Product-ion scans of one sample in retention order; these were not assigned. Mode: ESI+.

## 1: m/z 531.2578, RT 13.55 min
<peaks>
90.9772; 0.45
104.9927; 0.04
107.0083; 0.11
131.0083; 0.06
142.9387; 1.00
151.0341; 0.07
177.0498; 0.04
195.0607; 0.04
239.0887; 0.06
243.1206; 0.05
303.3120; 0.04
319.2228; 0.05
363.2451; 0.06
407.2793; 0.04
411.3057; 0.09
427.3030; 0.14
451.3017; 0.06
531.2568; 0.09
</peaks>

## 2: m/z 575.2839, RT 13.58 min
<peaks>
62.9823; 0.07
107.0083; 0.12
131.0081; 0.12
142.9386; 1.00
149.0181; 0.06
151.0344; 0.24
195.0602; 0.17
221.0760; 0.07
237.0711; 0.06
239.0860; 0.25
243.1196; 0.09
265.1022; 0.09
303.3223; 0.08
319.2216; 0.08
363.2463; 0.06
455.3346; 0.32
471.3308; 0.18
575.2838; 0.14
</peaks>

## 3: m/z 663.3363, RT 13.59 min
<peaks>
90.9774; 0.07
107.0081; 0.13
131.0079; 0.14
142.9387; 0.86
151.0345; 0.31
193.0445; 0.07
195.0611; 0.22
237.0704; 0.09
239.0865; 0.38
243.1206; 0.16
265.1030; 0.13
283.1129; 0.11
287.1467; 0.16
363.2469; 0.10
499.3600; 0.13
543.3869; 1.00
559.3796; 0.12
663.3364; 0.29
</peaks>

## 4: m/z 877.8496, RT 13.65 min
<peaks>
62.9823; 0.18
69.0601; 0.04
84.9429; 0.04
90.9771; 1.00
129.9878; 0.75
158.9643; 0.36
183.2097; 0.04
197.9754; 0.08
303.3167; 0.11
303.3569; 0.06
</peaks>

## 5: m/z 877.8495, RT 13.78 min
<peaks>
62.9825; 0.15
74.0972; 0.04
90.9771; 1.00
129.9877; 0.84
158.9640; 0.35
197.9755; 0.05
218.2022; 0.22
226.9521; 0.06
303.3360; 0.07
314.2058; 0.05
332.7570; 0.04
</peaks>

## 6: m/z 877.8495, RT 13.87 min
<peaks>
62.9824; 0.18
63.9239; 0.04
90.9772; 1.00
95.9884; 0.04
104.0597; 0.03
129.9878; 0.83
158.9642; 0.37
197.9756; 0.06
226.9526; 0.05
297.7456; 0.04
303.3027; 0.04
303.3387; 0.08
468.3007; 0.04
</peaks>

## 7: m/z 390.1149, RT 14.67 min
<peaks>
64.9907; 0.05
73.0474; 0.12
91.0578; 0.19
118.8780; 0.06
229.0025; 0.06
253.7480; 0.06
266.9998; 0.34
269.0151; 0.17
283.0305; 1.00
285.0451; 0.30
</peaks>

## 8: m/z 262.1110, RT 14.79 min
<peaks>
72.9047; 0.02
73.0474; 0.66
91.0578; 1.00
114.0739; 0.03
219.1080; 0.03
219.1293; 0.11
239.0953; 0.09
</peaks>

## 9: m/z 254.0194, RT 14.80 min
<peaks>
73.0475; 0.65
74.0467; 0.26
74.0509; 0.18
79.9152; 0.11
91.0578; 1.00
92.0619; 0.14
224.2576; 0.19
226.0428; 0.20
227.0226; 0.19
228.0231; 0.31
229.0016; 0.18
230.0014; 0.63
241.2177; 0.13
252.0023; 0.13
</peaks>

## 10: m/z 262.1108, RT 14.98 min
<peaks>
73.0474; 0.82
75.0267; 0.05
91.0579; 1.00
93.8670; 0.03
114.0732; 0.03
149.8802; 0.03
219.1260; 0.12
222.0254; 0.03
236.1200; 0.03
239.0952; 0.07
</peaks>

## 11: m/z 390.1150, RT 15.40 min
<peaks>
73.0474; 0.10
91.0578; 0.20
107.1480; 0.04
262.0755; 0.04
267.0000; 0.35
269.0163; 0.26
283.0304; 1.00
285.0464; 0.31
372.4416; 0.04
</peaks>

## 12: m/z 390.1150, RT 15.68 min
<peaks>
73.0473; 0.16
91.0575; 0.15
152.9500; 0.05
177.0721; 0.05
224.2606; 0.06
229.0007; 0.07
255.8254; 0.05
265.0205; 0.05
266.9992; 0.33
268.9840; 0.05
269.0135; 0.22
283.0300; 1.00
285.0122; 0.08
285.0454; 0.36
</peaks>

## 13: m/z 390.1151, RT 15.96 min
<peaks>
73.0473; 0.13
91.0576; 0.20
134.9611; 0.03
225.0105; 0.04
229.0007; 0.04
252.9834; 0.05
265.0195; 0.04
266.9989; 0.36
269.0146; 0.23
277.2230; 0.03
283.0303; 1.00
285.0102; 0.05
285.0457; 0.34
301.0402; 0.05
346.1222; 0.03
</peaks>

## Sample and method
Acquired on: Q Exactive HF
Preparation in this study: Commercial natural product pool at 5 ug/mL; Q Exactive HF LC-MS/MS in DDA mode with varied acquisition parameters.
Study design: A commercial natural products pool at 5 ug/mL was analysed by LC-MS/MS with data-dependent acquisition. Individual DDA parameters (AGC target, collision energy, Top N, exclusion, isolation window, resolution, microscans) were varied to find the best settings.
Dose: 5 ug/mL
Material: commercial natural products pool
Method: DDA, NCE 50
Data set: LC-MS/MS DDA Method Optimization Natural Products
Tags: Natural compounds, Parameters, DDA
Repository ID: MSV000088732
